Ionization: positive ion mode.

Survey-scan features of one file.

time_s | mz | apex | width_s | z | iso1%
261 | 110.016 | 1.1e1 | 4 | - | -
261 | 156.966 | 9.1e0 | 7 | - | -
262 | 186.960 | 3.7e1 | 7 | - | -
262 | 579.172 | 2.3e1 | 3 | - | -
262 | 112.958 | 1.4e1 | 3 | - | -
262 | 145.932 | 1.3e1 | 4 | - | -
263 | 139.989 | 1.2e1 | 6 | - | -
263 | 612.148 | 1.1e1 | 5 | - | -
263 | 151.037 | 8.1e0 | 2 | - | -
263 | 128.952 | 4.8e1 | 16 | - | -
263 | 154.995 | 1.4e1 | 4 | - | -
264 | 197.082 | 4.0e1 | 3 | - | -
264 | 664.070 | 2.4e1 | 2 | - | -
265 | 771.201 | 3.0e1 | 3 | - | -
265 | 789.731 | 2.5e1 | 2 | - | -
265 | 655.181 | 6.2e0 | 4 | - | -
265 | 814.143 | 6.1e0 | 5 | - | -
266 | 819.182 | 5.3e1 | 4 | - | -
266 | 841.127 | 5.1e1 | 4 | - | -
266 | 785.184 | 2.2e1 | 6 | - | -
266 | 657.156 | 2.0e1 | 3 | - | -
266 | 665.092 | 1.8e1 | 4 | - | -
266 | 1304.250 | 4.2e1 | 2 | - | -
266 | 624.132 | 3.8e1 | 5 | - | -
266 | 339.074 | 2.5e1 | 6 | - | -
266 | 629.368 | 1.4e1 | 5 | - | -
267 | 177.056 | 1.2e1 | 5 | - | -
268 | 155.039 | 1.4e1 | 4 | - | -
268 | 468.230 | 1.2e1 | 4 | - | -
269 | 736.733 | 3.0e1 | 3 | 1 | 47
269 | 111.988 | 2.3e1 | 10 | - | -
269 | 112.960 | 1.4e1 | 3 | - | -
269 | 579.158 | 5.2e1 | 9 | - | -
269 | 346.231 | 1.6e1 | 2 | - | -
270 | 130.012 | 1.3e1 | 5 | - | -
270 | 171.991 | 1.2e1 | 4 | - | -
271 | 577.153 | 3.4e1 | 5 | - | -
271 | 374.225 | 2.5e1 | 2 | - | -
271 | 514.898 | 1.8e1 | 3 | - | -
271 | 171.999 | 1.4e1 | 4 | - | -
271 | 177.049 | 7.1e0 | 4 | - | -
272 | 115.966 | 1.2e1 | 8 | - | -
272 | 141.960 | 4.2e1 | 42 | - | -
272 | 778.074 | 1.9e1 | 2 | - | -
273 | 596.168 | 5.0e1 | 7 | - | -
273 | 173.128 | 1.7e1 | 3 | - | -
274 | 145.925 | 9.8e0 | 4 | - | -
274 | 158.003 | 3.0e1 | 10 | - | -
274 | 626.165 | 2.9e1 | 4 | - | -
274 | 100.505 | 8.1e0 | 13 | - | -
275 | 147.040 | 1.3e1 | 4 | - | -
276 | 758.193 | 2.4e1 | 3 | - | -
276 | 611.147 | 1.8e1 | 7 | - | -
276 | 235.182 | 1.2e1 | 5 | - | -
276 | 612.139 | 1.0e1 | 4 | - | -
277 | 185.126 | 1.1e1 | 4 | - | -
277 | 347.166 | 4.4e1 | 4 | - | -
277 | 112.018 | 2.1e1 | 14 | - | -
278 | 186.960 | 4.3e1 | 11 | - | -
278 | 159.963 | 1.4e1 | 6 | - | -
278 | 102.019 | 9.1e0 | 4 | - | -
279 | 767.161 | 1.7e1 | 3 | - | -
279 | 579.139 | 1.2e1 | 3 | - | -
279 | 100.509 | 9.1e0 | 3 | - | -
280 | 137.060 | 3.7e1 | 3 | - | -
280 | 544.104 | 2.2e1 | 3 | - | -
281 | 578.163 | 1.4e1 | 3 | - | -
281 | 609.173 | 4.0e1 | 4 | 1 | 38
282 | 236.936 | 8.1e0 | 6 | - | -
282 | 143.962 | 9.1e0 | 3 | - | -
284 | 111.987 | 2.3e1 | 4 | - | -
284 | 114.970 | 1.6e1 | 9 | - | -
285 | 736.369 | 1.0e1 | 3 | - | -
285 | 655.182 | 5.0e1 | 2 | - | -
285 | 831.227 | 4.5e1 | 2 | - | -
285 | 832.243 | 2.0e1 | 4 | - | -
285 | 112.959 | 1.4e1 | 4 | - | -
286 | 503.181 | 1.1e1 | 3 | - | -
286 | 208.942 | 6.4e0 | 6 | - | -
287 | 626.279 | 9.1e0 | 5 | - | -
287 | 624.302 | 8.1e0 | 4 | - | -
287 | 159.968 | 1.6e1 | 5 | - | -
287 | 145.930 | 1.2e1 | 5 | - | -
288 | 171.990 | 1.4e1 | 5 | - | -
288 | 100.508 | 1.2e1 | 15 | - | -
289 | 158.004 | 2.8e1 | 5 | - | -
289 | 577.153 | 4.7e1 | 7 | - | -
289 | 171.990 | 1.4e1 | 5 | - | -
290 | 130.008 | 1.5e1 | 12 | - | -
290 | 102.009 | 1.0e1 | 7 | - | -
291 | 111.982 | 2.0e1 | 5 | - | -
291 | 169.976 | 1.5e1 | 4 | - | -
292 | 147.044 | 5.3e1 | 3 | - | -
292 | 178.057 | 1.2e1 | 4 | - | -
292 | 799.680 | 1.0e1 | 5 | - | -
292 | 843.186 | 9.9e0 | 3 | - | -
292 | 1594.327 | 4.7e1 | 4 | 1 | 104
292 | 813.166 | 3.4e1 | 5 | - | -
292 | 782.649 | 1.9e1 | 5 | - | -
292 | 840.131 | 1.9e1 | 4 | - | -
292 | 817.249 | 1.1e1 | 5 | - | -
293 | 1542.413 | 4.3e1 | 3 | - | -
293 | 809.609 | 2.0e1 | 4 | - | -
293 | 810.165 | 1.6e1 | 5 | - | -
293 | 1567.352 | 1.4e1 | 2 | - | -
293 | 114.971 | 1.0e1 | 3 | - | -
293 | 826.120 | 5.1e1 | 5 | - | -
293 | 770.675 | 2.7e1 | 4 | - | -
293 | 914.124 | 2.1e1 | 2 | - | -
293 | 115.965 | 1.2e1 | 4 | - | -
293 | 496.122 | 9.4e0 | 4 | - | -
293 | 117.959 | 8.1e0 | 4 | - | -
294 | 797.659 | 4.6e1 | 3 | 2 | 112
294 | 793.186 | 4.1e1 | 5 | - | -
294 | 413.062 | 3.7e1 | 6 | 2 | 51
294 | 649.089 | 3.4e1 | 4 | - | -
294 | 787.202 | 1.9e1 | 5 | - | -
294 | 648.075 | 4.5e1 | 4 | - | -
294 | 624.276 | 2.0e1 | 5 | - | -
294 | 705.087 | 9.1e0 | 2 | - | -
295 | 625.176 | 2.8e1 | 6 | - | -
295 | 130.012 | 1.7e1 | 7 | - | -
295 | 186.956 | 5.0e1 | 11 | - | -
296 | 851.230 | 2.1e1 | 3 | - | -
296 | 117.934 | 9.1e0 | 7 | - | -
296 | 182.964 | 8.1e0 | 3 | - | -
297 | 112.019 | 2.3e1 | 3 | - | -
297 | 154.985 | 1.9e1 | 7 | - | -
297 | 241.884 | 8.7e0 | 6 | - | -
298 | 321.064 | 2.3e1 | 4 | - | -
298 | 579.156 | 2.3e1 | 3 | - | -
298 | 171.994 | 1.8e1 | 4 | - | -
299 | 493.123 | 1.2e1 | 3 | - | -
299 | 182.190 | 4.6e1 | 3 | - | -
299 | 355.110 | 3.3e1 | 4 | - | -
299 | 158.000 | 2.7e1 | 5 | - | -
299 | 114.974 | 1.3e1 | 5 | - | -
300 | 159.962 | 1.3e1 | 5 | - | -
300 | 258.886 | 1.1e1 | 4 | - | -
301 | 596.168 | 1.9e1 | 3 | - | -
301 | 672.170 | 1.7e1 | 5 | - | -
301 | 145.930 | 1.2e1 | 6 | - | -
301 | 184.979 | 9.7e0 | 4 | - | -
301 | 102.013 | 8.1e0 | 4 | - | -
301 | 624.272 | 2.6e1 | 5 | - | -
301 | 189.091 | 2.6e1 | 3 | - | -
301 | 803.193 | 1.1e1 | 3 | - | -
302 | 510.223 | 2.3e1 | 2 | - | -
302 | 143.043 | 7.1e0 | 6 | - | -
302 | 701.169 | 1.0e1 | 6 | - | -
302 | 640.847 | 8.1e0 | 3 | - | -
304 | 115.961 | 1.3e1 | 4 | - | -
305 | 114.970 | 1.7e1 | 3 | - | -
305 | 599.135 | 6.1e0 | 3 | - | -
306 | 509.132 | 3.8e1 | 4 | - | -
306 | 117.962 | 8.1e0 | 2 | - | -
307 | 182.987 | 9.6e0 | 4 | - | -
307 | 142.960 | 8.1e0 | 7 | - | -
307 | 100.509 | 1.7e1 | 2 | - | -
307 | 127.040 | 1.0e1 | 3 | - | -
308 | 552.253 | 1.8e1 | 4 | - | -
309 | 787.195 | 2.9e1 | 3 | - | -
309 | 143.959 | 1.2e1 | 4 | - | -
309 | 126.962 | 8.3e0 | 4 | - | -
310 | 159.966 | 1.7e1 | 5 | - | -
311 | 774.220 | 1.6e1 | 5 | - | -
311 | 130.006 | 1.4e1 | 2 | - | -
311 | 145.933 | 1.0e1 | 5 | - | -
312 | 115.966 | 1.8e1 | 17 | - | -
313 | 433.107 | 3.3e1 | 3 | - | -
313 | 503.184 | 3.0e1 | 3 | - | -
313 | 169.983 | 1.5e1 | 4 | - | -
313 | 253.198 | 8.1e0 | 3 | - | -
313 | 341.133 | 1.3e1 | 3 | - | -
313 | 199.988 | 1.0e1 | 7 | - | -
314 | 111.520 | 9.1e0 | 2 | - | -
314 | 209.152 | 3.1e1 | 2 | - | -
314 | 159.965 | 1.5e1 | 4 | - | -
314 | 139.995 | 1.4e1 | 4 | - | -
314 | 799.153 | 1.3e1 | 2 | - | -
315 | 169.976 | 1.9e1 | 3 | - | -
315 | 171.990 | 1.3e1 | 7 | - | -
316 | 113.968 | 5.0e1 | 4 | - | -
316 | 862.198 | 3.5e1 | 3 | - | -
316 | 158.001 | 2.9e1 | 4 | - | -
316 | 858.174 | 2.3e1 | 3 | - | -
316 | 130.010 | 1.5e1 | 6 | - | -
317 | 892.172 | 2.0e1 | 4 | - | -
317 | 112.964 | 1.3e1 | 5 | - | -
317 | 401.156 | 1.9e1 | 4 | - | -
318 | 590.073 | 2.5e1 | 3 | - | -
318 | 495.826 | 1.0e1 | 5 | - | -
318 | 139.025 | 7.1e0 | 3 | - | -
319 | 111.020 | 4.9e1 | 6 | - | -
319 | 525.120 | 3.1e1 | 3 | - | -
319 | 689.210 | 1.6e1 | 4 | - | -
319 | 631.102 | 1.3e1 | 3 | - | -
319 | 606.074 | 8.0e0 | 4 | - | -
319 | 830.188 | 4.6e1 | 5 | - | -
319 | 757.191 | 3.0e1 | 2 | - | -
